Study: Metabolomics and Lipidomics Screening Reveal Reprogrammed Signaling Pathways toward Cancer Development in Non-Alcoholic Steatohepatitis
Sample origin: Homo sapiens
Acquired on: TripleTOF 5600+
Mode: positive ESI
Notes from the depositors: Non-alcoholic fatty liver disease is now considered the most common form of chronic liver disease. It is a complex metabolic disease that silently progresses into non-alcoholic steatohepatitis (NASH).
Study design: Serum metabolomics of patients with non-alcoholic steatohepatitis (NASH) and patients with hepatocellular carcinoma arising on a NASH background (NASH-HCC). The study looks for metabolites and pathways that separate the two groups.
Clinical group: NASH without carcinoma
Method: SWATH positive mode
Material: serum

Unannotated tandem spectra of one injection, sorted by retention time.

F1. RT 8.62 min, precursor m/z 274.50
strong (>30%): 149.024
medium (5-30%): 150.026 104.108 258.113 205.088
weak (<5%): 125.000 121.030 221.020 57.070 267.167

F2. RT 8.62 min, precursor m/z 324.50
strong (>30%): 307.124 301.136 89.060 317.121 321.128 197.928 320.177 173.116 319.145 112.897

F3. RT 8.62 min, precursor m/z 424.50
strong (>30%): 271.060
medium (5-30%): 272.064 257.079
weak (<5%): 413.241 407.167 341.020 207.036 405.172 273.063 221.084

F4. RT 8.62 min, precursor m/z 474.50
strong (>30%): 445.120 341.016 453.207 451.195 429.086 471.214 467.216 469.072 221.083 443.290

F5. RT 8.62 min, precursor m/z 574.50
strong (>30%): 571.258 572.246 562.289 569.255 568.277 556.278 564.360 561.240 563.313 555.284

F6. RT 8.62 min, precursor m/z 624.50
strong (>30%): 617.232 355.072 610.190 612.180 611.186 608.379 613.342 356.067 177.055 221.084

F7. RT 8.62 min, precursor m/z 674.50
strong (>30%): 652.406 561.249 669.310 432.212 653.406 653.342 361.171
medium (5-30%): 655.190 656.191 659.310

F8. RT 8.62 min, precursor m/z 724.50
strong (>30%): 699.324 718.306 713.335 699.828 710.320 561.249 700.329 719.306 718.810 710.818

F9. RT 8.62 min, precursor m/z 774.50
strong (>30%): 432.210 763.304 561.260 758.244 674.333 759.220 361.172 760.208 770.878 767.763

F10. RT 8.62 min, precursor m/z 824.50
strong (>30%): 792.363 792.863 561.250 803.351 821.412 793.368 811.339 811.837 803.852 432.210

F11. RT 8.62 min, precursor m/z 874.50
strong (>30%): 843.380 842.874 853.870 861.851 862.368 854.365 872.855 862.870 864.856 865.365

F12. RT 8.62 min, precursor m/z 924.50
strong (>30%): 907.429 906.927 908.444 909.449
medium (5-30%): 917.925 922.385 912.046 918.435 915.769 903.443

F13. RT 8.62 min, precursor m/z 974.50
strong (>30%): 963.975 963.479 951.465 964.484 964.974
medium (5-30%): 958.914 959.985 952.477 953.501 957.920

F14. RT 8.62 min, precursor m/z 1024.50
strong (>30%): 1002.965 1003.490 1005.478 1005.125 1022.488
medium (5-30%): 1011.044 1008.480 1022.283 1001.438 1005.762

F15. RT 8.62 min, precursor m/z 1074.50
strong (>30%): 1062.539 1063.536 1063.036 1059.455 1053.500 1068.962 1053.004 1066.427 1054.964 1064.033

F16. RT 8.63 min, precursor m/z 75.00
strong (>30%): 59.051
medium (5-30%): 69.044 61.039 53.001 60.053 55.051
weak (<5%): 72.078 72.045 52.023 58.029

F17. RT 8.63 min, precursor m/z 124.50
strong (>30%): 118.085 58.064
medium (5-30%): 59.071 59.048 119.087 70.064 90.051 72.082 91.052 121.028

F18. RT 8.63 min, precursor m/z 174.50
strong (>30%): 162.115 149.025 130.085 135.045 84.081 157.091 163.040 120.082 70.066
medium (5-30%): 163.125

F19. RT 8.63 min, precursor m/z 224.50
strong (>30%): 149.025 120.081 203.056 165.057 205.159 130.067 159.067 220.187 217.107 91.055

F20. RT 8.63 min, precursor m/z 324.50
strong (>30%): 301.138 112.895 197.928 133.084 319.140 303.172 317.121 293.155 316.175 307.118

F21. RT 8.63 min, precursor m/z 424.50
strong (>30%): 271.062
medium (5-30%): 272.065 257.080 399.259 421.245
weak (<5%): 421.165 273.069 133.087 405.158 411.214

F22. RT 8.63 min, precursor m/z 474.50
strong (>30%): 341.018 451.196 429.093 445.123 471.072 443.286 453.213 342.019 147.068
medium (5-30%): 221.086

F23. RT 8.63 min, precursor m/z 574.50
strong (>30%): 571.264 570.259 557.253 569.251 555.284 561.257 555.244 564.349
medium (5-30%): 551.223 556.303

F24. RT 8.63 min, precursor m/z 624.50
strong (>30%): 610.180 617.228 611.182 608.378 355.068 612.179 221.082 618.233 177.053 441.190

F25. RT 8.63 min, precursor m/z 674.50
strong (>30%): 652.410 561.248 669.310 653.402 432.215 635.382 562.255 657.368
medium (5-30%): 655.184 361.167

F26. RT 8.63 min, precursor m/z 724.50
strong (>30%): 699.330 713.332 718.306 699.824 710.320 561.251 718.806 710.821 719.305 721.304

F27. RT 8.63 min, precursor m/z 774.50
strong (>30%): 561.257 674.345 763.313 759.270 706.348 361.175 634.270 432.213 758.240 767.755

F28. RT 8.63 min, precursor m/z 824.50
strong (>30%): 792.363 792.869 803.358 821.405 561.256 811.339 432.211 811.839 822.341 793.368

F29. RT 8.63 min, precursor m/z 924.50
strong (>30%): 907.433 906.931 908.448 907.939 916.480
medium (5-30%): 914.447 914.800 909.219 921.432 917.918

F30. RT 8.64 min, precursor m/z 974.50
strong (>30%): 963.475 963.982 964.490 951.481 959.977 964.991 952.454 966.451 960.483 964.719

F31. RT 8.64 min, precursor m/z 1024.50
strong (>30%): 1011.476 1001.497 1014.471 1010.469 992.473 1005.460 1022.018 906.355 1003.486 1014.960

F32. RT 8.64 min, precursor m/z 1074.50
strong (>30%): 1063.056 1062.545 1063.560 1064.026 1055.564
medium (5-30%): 1068.567 1052.429 1054.537 1051.491 1060.467

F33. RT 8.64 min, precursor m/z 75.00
strong (>30%): 59.051
medium (5-30%): 69.044 60.051 70.068 61.035 53.003 56.052 72.083 55.054
weak (<5%): 60.081

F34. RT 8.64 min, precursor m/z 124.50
strong (>30%): 118.084 58.064
medium (5-30%): 59.071 121.028 72.079 59.049 70.064 65.037 77.039 60.079

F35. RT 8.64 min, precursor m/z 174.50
strong (>30%): 162.114 149.022 135.045 84.080 130.089 105.068 143.116 133.062 158.094 70.067

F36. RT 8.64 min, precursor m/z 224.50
strong (>30%): 120.083 205.160 149.024 220.180 203.056 165.057 130.067 159.066 219.177
medium (5-30%): 166.088

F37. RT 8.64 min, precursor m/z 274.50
strong (>30%): 149.024
medium (5-30%): 150.028 258.113 104.106 205.086
weak (<5%): 125.000 121.030 221.017 161.096 57.069

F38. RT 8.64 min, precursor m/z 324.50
strong (>30%): 317.121 301.143 318.198 133.088 321.126 199.170 112.896 321.221 197.924 285.190

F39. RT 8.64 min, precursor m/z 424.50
strong (>30%): 271.064
medium (5-30%): 272.063 399.263 257.085 409.195 407.170
weak (<5%): 273.076 338.237 421.233 403.192

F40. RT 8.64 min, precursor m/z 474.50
strong (>30%): 445.116 341.019 429.093 451.194 457.271 443.288 147.063 221.084 446.119 293.045

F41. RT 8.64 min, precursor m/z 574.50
strong (>30%): 571.258 555.269 569.239 564.359
medium (5-30%): 529.007 282.056 553.260 554.246 177.049 568.207

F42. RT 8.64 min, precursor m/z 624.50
strong (>30%): 610.188 355.071 617.243 611.184 608.394 618.250 612.189 613.182
medium (5-30%): 356.072 177.056

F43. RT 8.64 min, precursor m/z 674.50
strong (>30%): 652.419 561.254 432.212 669.312 657.368
medium (5-30%): 361.181 653.417 655.203 635.394 671.319

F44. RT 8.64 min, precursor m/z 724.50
strong (>30%): 713.335 699.329 710.319 718.302 714.330 700.336 718.811
medium (5-30%): 561.253 699.831 719.311

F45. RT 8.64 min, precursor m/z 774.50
strong (>30%): 561.254 674.337 432.210 763.311 757.355 760.232 759.243 758.223 361.168 726.827

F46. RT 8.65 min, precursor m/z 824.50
strong (>30%): 792.360 792.864 803.356 561.251 811.845 821.404 803.853 432.212 811.345 674.332

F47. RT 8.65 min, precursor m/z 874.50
strong (>30%): 842.883 843.387 862.369 861.863 843.887 854.371 853.874 872.860
medium (5-30%): 854.882 864.376

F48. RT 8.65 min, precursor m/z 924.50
strong (>30%): 907.442 908.458 906.932 906.315 903.391 916.499 912.435 905.906 909.450
medium (5-30%): 920.941

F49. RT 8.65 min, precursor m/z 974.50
strong (>30%): 963.979 951.465 964.469 963.476 968.478 966.436 952.477 962.009 964.981 953.503

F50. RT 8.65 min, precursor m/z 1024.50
strong (>30%): 1002.496 1003.473 1022.274 1019.270 1004.471 1009.735 1019.688 1017.495 1008.708 1004.274

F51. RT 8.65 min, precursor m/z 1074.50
strong (>30%): 1059.476 1062.542 1061.589 1063.534 1065.457 1063.047 1053.514 1060.483 1064.040 1062.622

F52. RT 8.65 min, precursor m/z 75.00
strong (>30%): 59.051
medium (5-30%): 69.044 61.034 53.003 60.080 60.047 70.064 55.055
weak (<5%): 58.069 56.052

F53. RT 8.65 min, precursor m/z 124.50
strong (>30%): 118.087 58.064
medium (5-30%): 59.072 59.049 70.064 65.038 121.031 72.081 86.095 91.053

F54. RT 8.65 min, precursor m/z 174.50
strong (>30%): 149.025 135.046 162.116 130.087 84.081 70.066 120.082 67.056 143.121 157.090

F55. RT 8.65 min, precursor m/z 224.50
strong (>30%): 120.081 149.024 205.160 203.053 130.066 93.069 165.057 159.065 91.054
medium (5-30%): 220.183

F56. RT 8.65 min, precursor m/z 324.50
strong (>30%): 301.136 313.189 309.129 298.199 112.894 133.083 305.158 307.244 318.120 283.168

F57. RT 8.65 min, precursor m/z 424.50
strong (>30%): 271.063
medium (5-30%): 272.066 399.259 257.086 421.242 409.189
weak (<5%): 273.071 295.107 413.248 400.267

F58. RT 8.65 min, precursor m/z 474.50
strong (>30%): 445.120 341.019 429.091 453.208 443.285 342.017 457.266 451.192 465.184 221.084

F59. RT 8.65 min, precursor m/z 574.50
strong (>30%): 571.256 569.252 557.264 562.293 564.304 570.246 565.346 564.362 569.312 551.214

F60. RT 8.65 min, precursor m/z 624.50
strong (>30%): 610.185 355.070 617.231 611.187 612.188 608.390
medium (5-30%): 613.182 177.056 618.240 356.075

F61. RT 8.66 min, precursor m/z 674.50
strong (>30%): 652.411 561.257 669.305
medium (5-30%): 635.387 653.422 657.365 432.212 429.093 562.255 670.320

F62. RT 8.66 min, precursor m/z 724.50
strong (>30%): 699.330 699.829 710.311 713.327 710.819 561.252 718.306 700.329
medium (5-30%): 714.338 432.208

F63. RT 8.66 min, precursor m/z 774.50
strong (>30%): 561.246 757.343 756.833 432.209 763.317 757.839 760.222 674.327 764.331 361.170

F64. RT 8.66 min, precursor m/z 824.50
strong (>30%): 821.398 811.336 792.356 561.248 803.354 811.836 792.863 803.848 674.338 822.399

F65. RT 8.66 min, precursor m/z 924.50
strong (>30%): 907.443 906.934 909.485 911.415 903.940 921.447 907.940 908.455 910.455 894.775

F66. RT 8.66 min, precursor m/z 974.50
strong (>30%): 951.476 964.478 963.476 952.443 953.472 967.466 965.445 960.498 963.976 954.469

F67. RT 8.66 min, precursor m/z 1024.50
strong (>30%): 1004.489 1005.509 1007.233 906.391 1005.820 1022.515 1021.769 1008.519 1011.716 1009.502

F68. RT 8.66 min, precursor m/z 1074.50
strong (>30%): 1061.594 1059.466 1060.481 1062.608 1063.548 1053.986 1064.492
medium (5-30%): 1053.539 1065.033 1063.027

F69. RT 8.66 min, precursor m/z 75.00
strong (>30%): 59.051
medium (5-30%): 61.036 69.046 60.061 53.003
weak (<5%): 53.039 72.081 58.069 60.083 56.052

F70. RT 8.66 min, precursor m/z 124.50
strong (>30%): 118.088 58.066
medium (5-30%): 59.073 59.050 70.067 119.092 65.039 121.031 72.082 117.071

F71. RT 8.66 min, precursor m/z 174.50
strong (>30%): 162.114 135.046 149.026 130.087 170.102 120.079 84.081 171.103 70.066 153.091

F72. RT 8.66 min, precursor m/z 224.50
strong (>30%): 120.080 149.023 205.159 130.064 165.056 203.054 91.054 93.069
medium (5-30%): 166.088 77.039

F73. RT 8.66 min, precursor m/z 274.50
strong (>30%): 149.023
medium (5-30%): 150.027 258.109 104.109 205.086
weak (<5%): 125.000 121.028 221.021 57.071 260.185

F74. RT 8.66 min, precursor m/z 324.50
strong (>30%): 301.141 317.117 297.150 307.117 177.112 321.203 318.196 315.133 133.090 112.896

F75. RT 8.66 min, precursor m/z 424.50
strong (>30%): 271.062
medium (5-30%): 272.064 399.260 257.082 407.166
weak (<5%): 421.241 409.187 400.270 413.243 273.072

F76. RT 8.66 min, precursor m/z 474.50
strong (>30%): 445.121 341.015 429.090 446.114 465.178 207.031 457.264 221.083 451.194 147.063

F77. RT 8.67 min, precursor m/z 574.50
strong (>30%): 571.265 555.260 569.256 553.238 562.322 551.218 556.293 569.318 572.264 558.279

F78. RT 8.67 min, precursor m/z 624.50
strong (>30%): 610.186 617.237 611.188 608.389 355.073 612.183 613.297 441.197
medium (5-30%): 591.364 609.400

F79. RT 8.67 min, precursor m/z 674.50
strong (>30%): 652.407 561.247 653.414 635.387
medium (5-30%): 669.305 429.088 657.367 636.396 655.182 432.206

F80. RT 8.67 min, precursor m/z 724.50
strong (>30%): 713.334 699.321 718.306 710.313 718.806 699.824 700.329 721.306
medium (5-30%): 719.299 561.248

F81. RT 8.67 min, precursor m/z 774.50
strong (>30%): 757.345 756.839 561.247 758.351
medium (5-30%): 674.330 757.839 432.208 760.240 361.168 768.316

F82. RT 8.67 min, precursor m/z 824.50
strong (>30%): 792.362 792.861 811.338 803.360 821.403 561.252 811.853 804.350 803.865 674.340

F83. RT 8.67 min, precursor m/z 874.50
strong (>30%): 843.387 861.866 853.866 842.883 862.367 862.876 854.380 865.375 843.888 561.254

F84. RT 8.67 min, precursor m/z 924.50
strong (>30%): 907.449 906.926 907.928 911.958 904.473 908.466 916.428 909.208 921.441 907.037

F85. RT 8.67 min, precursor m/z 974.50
strong (>30%): 951.464 963.973 963.468 952.467 964.478 961.485 953.469 965.448 957.433 966.916

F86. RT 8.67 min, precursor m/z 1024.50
strong (>30%): 1016.504 1020.507 1004.381 1004.088 1022.257 1002.958 1001.435 1006.229 1002.109 1012.484

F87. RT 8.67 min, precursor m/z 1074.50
strong (>30%): 1062.575 1061.603 1063.056 1059.474 1064.581 1063.560
medium (5-30%): 1065.882 1053.510 1064.038 1054.528

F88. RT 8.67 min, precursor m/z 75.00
strong (>30%): 59.051
medium (5-30%): 69.045 61.036 53.003 60.080 60.044 58.030
weak (<5%): 72.078 56.050 58.064

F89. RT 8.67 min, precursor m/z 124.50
strong (>30%): 118.087 58.066
medium (5-30%): 59.073 59.049 121.031 65.040 55.055 70.065 72.081 61.033

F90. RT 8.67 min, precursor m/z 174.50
strong (>30%): 162.112 149.023 135.044 163.040 130.089 67.055 84.081 155.106 107.049 145.096

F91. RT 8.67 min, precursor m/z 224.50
strong (>30%): 149.023 120.078 205.157 159.064 203.050 220.181 166.084 165.056 130.064 222.114

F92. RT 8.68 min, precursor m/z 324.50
strong (>30%): 301.147 302.155 317.123 197.931 199.170 321.129 307.122 319.168 303.133 215.035

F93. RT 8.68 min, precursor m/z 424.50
strong (>30%): 271.060
medium (5-30%): 272.062 399.260 421.238 257.083 407.170
weak (<5%): 207.032 409.185 413.251 341.023

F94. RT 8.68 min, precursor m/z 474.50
strong (>30%): 341.015 445.121 429.085 369.120 447.113
medium (5-30%): 342.016 147.064 446.120 443.280 221.085

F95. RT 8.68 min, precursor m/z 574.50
strong (>30%): 571.263 552.311 557.267 565.224 569.268 564.361 558.271 553.286 555.279 567.266

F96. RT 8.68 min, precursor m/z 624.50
strong (>30%): 610.181 355.071 611.185 617.237 612.187 608.385
medium (5-30%): 177.055 613.177 356.071 613.293

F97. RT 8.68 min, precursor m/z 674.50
strong (>30%): 561.246 652.410 653.399 543.244 669.310 657.359 432.204 301.117
medium (5-30%): 412.151 672.324

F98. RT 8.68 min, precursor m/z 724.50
strong (>30%): 699.321 718.306 713.329 561.248 710.320 699.827 718.800 710.811 432.203 714.336

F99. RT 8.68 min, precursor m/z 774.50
strong (>30%): 757.355 756.844 561.253 757.844 432.211
medium (5-30%): 758.356 767.835 674.343 361.173 692.278

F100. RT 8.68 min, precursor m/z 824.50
strong (>30%): 792.362 561.248 792.867 811.344 821.408 803.867 793.368 803.356 806.288 822.349

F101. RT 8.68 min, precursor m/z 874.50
strong (>30%): 843.382 842.889 861.859 853.877 854.376 862.366 872.851 863.417 872.425 843.883

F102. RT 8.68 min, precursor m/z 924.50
strong (>30%): 907.439 906.928 911.551
medium (5-30%): 909.449 904.490 919.808 903.793 908.432 915.373 906.413

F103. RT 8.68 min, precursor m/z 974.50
strong (>30%): 952.435 951.469 963.477 964.475 963.989 957.475 956.892 971.837 954.479 963.875

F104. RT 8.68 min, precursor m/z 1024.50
strong (>30%): 1022.273 1004.498 1019.521 1020.499 1016.077 1022.789 1020.871 1008.469 1003.457 1021.514

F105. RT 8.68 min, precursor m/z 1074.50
strong (>30%): 1061.601 1062.593 1059.467 1063.580
medium (5-30%): 1064.534 1063.060 1065.484 1058.521 1072.523 1056.531

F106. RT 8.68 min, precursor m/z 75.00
strong (>30%): 59.050
medium (5-30%): 60.045 69.043 61.038 53.001 60.079 67.053
weak (<5%): 57.039 70.044 58.875

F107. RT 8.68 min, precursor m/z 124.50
strong (>30%): 118.085 58.064
medium (5-30%): 59.071 65.038 59.049 121.030 73.064 122.092 91.054 70.065

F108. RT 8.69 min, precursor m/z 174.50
strong (>30%): 149.022 162.111 135.043 163.038 130.086 120.080 171.111 172.109 157.094 107.047

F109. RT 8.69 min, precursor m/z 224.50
strong (>30%): 120.080 205.159 149.025 166.085 203.052 165.055 130.063 220.181 159.068 91.055

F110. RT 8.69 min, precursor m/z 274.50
strong (>30%): 149.024
medium (5-30%): 150.027 258.112 104.108 205.091
weak (<5%): 121.030 125.000 259.116 57.070 221.020

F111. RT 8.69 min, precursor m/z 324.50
strong (>30%): 301.138 309.186 316.201 197.932 321.132 89.059 112.894 314.190 317.117 310.127

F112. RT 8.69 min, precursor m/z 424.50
strong (>30%): 271.063
medium (5-30%): 399.263 272.064 421.239 257.080
weak (<5%): 413.251 221.083 419.225 403.173 409.186

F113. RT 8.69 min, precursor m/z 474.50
strong (>30%): 341.019 445.123 446.124 429.093 447.113 221.086 147.066 451.202
medium (5-30%): 453.214 281.054

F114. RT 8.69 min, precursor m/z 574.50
strong (>30%): 559.802 551.817 560.310 571.246 555.247 552.318 570.794 525.292 498.267 562.314

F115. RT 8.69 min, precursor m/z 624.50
strong (>30%): 610.184 355.069 611.185 617.236 612.179 613.276 608.385
medium (5-30%): 618.246 221.086 356.070

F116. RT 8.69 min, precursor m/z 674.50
strong (>30%): 561.251 652.405 671.306 432.209 653.407 429.084 660.301
medium (5-30%): 670.318 657.369 361.172

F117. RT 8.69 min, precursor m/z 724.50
strong (>30%): 713.340 561.250 710.320 718.307 699.837 699.328 719.410
medium (5-30%): 718.800 710.824 432.210

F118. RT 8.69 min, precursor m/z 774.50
strong (>30%): 757.352 756.849 561.254
medium (5-30%): 757.847 758.357 674.338 432.209 767.835 768.336 361.170
